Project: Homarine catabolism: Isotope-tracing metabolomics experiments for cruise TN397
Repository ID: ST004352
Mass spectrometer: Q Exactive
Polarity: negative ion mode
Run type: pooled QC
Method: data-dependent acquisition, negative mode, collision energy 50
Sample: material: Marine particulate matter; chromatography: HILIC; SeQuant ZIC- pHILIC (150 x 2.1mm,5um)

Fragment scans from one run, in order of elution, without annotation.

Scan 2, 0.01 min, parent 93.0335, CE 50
       m/e  Abundance
   93.0335      100.0
   65.0385        2.9
   74.9896        1.1

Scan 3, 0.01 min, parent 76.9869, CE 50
       m/e  Abundance
   59.9841      100.0
   76.9869        3.9

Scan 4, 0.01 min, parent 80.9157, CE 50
       m/e  Abundance
   80.9157      100.0
   80.9640        3.8
   80.8774        0.6

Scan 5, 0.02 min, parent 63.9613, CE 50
       m/e  Abundance
   63.9613      100.0
   63.9914        1.5
   63.9344        0.9
   63.9873        0.6

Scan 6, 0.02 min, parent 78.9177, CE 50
       m/e  Abundance
   78.9177      100.0
   61.9883        1.5
   59.9841        0.6

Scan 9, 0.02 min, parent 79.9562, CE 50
       m/e  Abundance
   79.9562      100.0
   79.9186        1.0

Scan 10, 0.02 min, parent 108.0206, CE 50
       m/e  Abundance
  108.0206      100.0
   88.0588        2.0
   95.0358        2.0
  100.8506        2.0
   96.0039        1.9

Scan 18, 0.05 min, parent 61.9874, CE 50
       m/e  Abundance
   61.9873      100.0
   61.9621        0.5

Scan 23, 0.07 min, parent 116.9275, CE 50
       m/e  Abundance
  116.9275      100.0
   73.0283       48.5
   99.9247       40.9
   90.0087       40.0
   59.0127       34.8
   74.9927        9.9
   90.9877        3.7
   99.0076        3.6
  103.8743        2.3
  113.9623        2.2

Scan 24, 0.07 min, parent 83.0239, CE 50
       m/e  Abundance
   83.0239      100.0
   65.0133        3.6
   68.0004        2.1
   65.9973        1.4
   66.9580        1.3

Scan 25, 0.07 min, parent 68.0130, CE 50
       m/e  Abundance
   68.0130      100.0
   50.0024       67.8
   65.9973        3.9

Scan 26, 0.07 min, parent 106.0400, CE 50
       m/e  Abundance
  106.0400      100.0
   65.0133       22.7
   64.0181       17.4
   59.9953        7.2
   65.9973        2.3
   79.0290        2.2

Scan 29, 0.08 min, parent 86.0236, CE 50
       m/e  Abundance
   86.0236      100.0
   68.0130        6.0
   58.0287        4.3
   59.0127        3.9
   57.9923        3.1
   62.8932        2.3

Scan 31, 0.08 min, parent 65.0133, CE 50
       m/e  Abundance
   65.0133      100.0
   64.0055        5.3

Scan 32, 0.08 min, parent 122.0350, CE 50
       m/e  Abundance
  122.0350      100.0
   82.0162       67.8
   79.0290       65.7
   95.0240       33.1
   65.0132       24.0
   94.0287       16.5
   92.0243       10.5
   65.9972        6.9
   67.0291        6.4
   62.0242        4.9

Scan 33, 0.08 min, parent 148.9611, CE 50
       m/e  Abundance
  148.9610      100.0
   74.9926       91.6
  106.0401       21.3
   65.9974        8.8
   65.0134        8.1
   94.0285        5.8
   56.0669        4.4
   64.0181        4.2
   51.9246        4.2
   78.9603        4.1
  122.0242        4.1
   51.9425        3.8

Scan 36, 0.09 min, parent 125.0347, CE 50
       m/e  Abundance
   67.0290      100.0
  125.0347       42.9
   68.0131       38.1
   65.9974       27.3
   83.0239       23.2
   60.0468       18.6

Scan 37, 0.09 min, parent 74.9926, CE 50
       m/e  Abundance
   74.9926      100.0
   72.9920        0.8
   59.9661        0.7

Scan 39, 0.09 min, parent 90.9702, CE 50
       m/e  Abundance
   90.9703      100.0
   50.0024       52.7
   74.9896       22.5
   64.0181        6.6
   64.0055        2.9
   59.9661        2.5
   65.0134        1.7

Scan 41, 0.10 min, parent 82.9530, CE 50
       m/e  Abundance
   82.9530      100.0
   66.9581        7.0

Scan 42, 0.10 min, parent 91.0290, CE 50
       m/e  Abundance
   91.0290      100.0
   50.0024       46.4
   74.9896       42.6
   64.0181        6.1
   59.9661        3.4
   65.0133        1.8
   64.0055        1.8

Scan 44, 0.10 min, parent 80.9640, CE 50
       m/e  Abundance
   80.9640      100.0
   65.0134        2.1
   64.0181        0.6

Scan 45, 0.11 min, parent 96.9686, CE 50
       m/e  Abundance
   79.9562      100.0
   78.9658       72.7
   78.9579       52.2
   56.9405        8.4

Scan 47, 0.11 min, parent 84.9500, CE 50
       m/e  Abundance
   84.9501      100.0
   68.9551        6.6

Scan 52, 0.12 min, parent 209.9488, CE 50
       m/e  Abundance
   61.9872      100.0

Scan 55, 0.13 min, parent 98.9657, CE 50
       m/e  Abundance
   71.0989      100.0

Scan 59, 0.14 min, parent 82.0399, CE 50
       m/e  Abundance
   82.0399      100.0
   66.0086       17.9
   65.9974        8.6
   64.0181        4.4
   55.0177        2.6
   74.0387        2.0

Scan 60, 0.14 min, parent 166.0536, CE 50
       m/e  Abundance
   79.9562      100.0
  166.0537       37.0
   80.9641        5.2

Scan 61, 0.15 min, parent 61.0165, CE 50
       m/e  Abundance
   60.9919      100.0
   60.9669        1.1
   61.0162        0.7

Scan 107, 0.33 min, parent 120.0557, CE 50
       m/e  Abundance
  120.0557      100.0
   79.0290        8.4
   65.0134        3.4
   75.0484        2.1
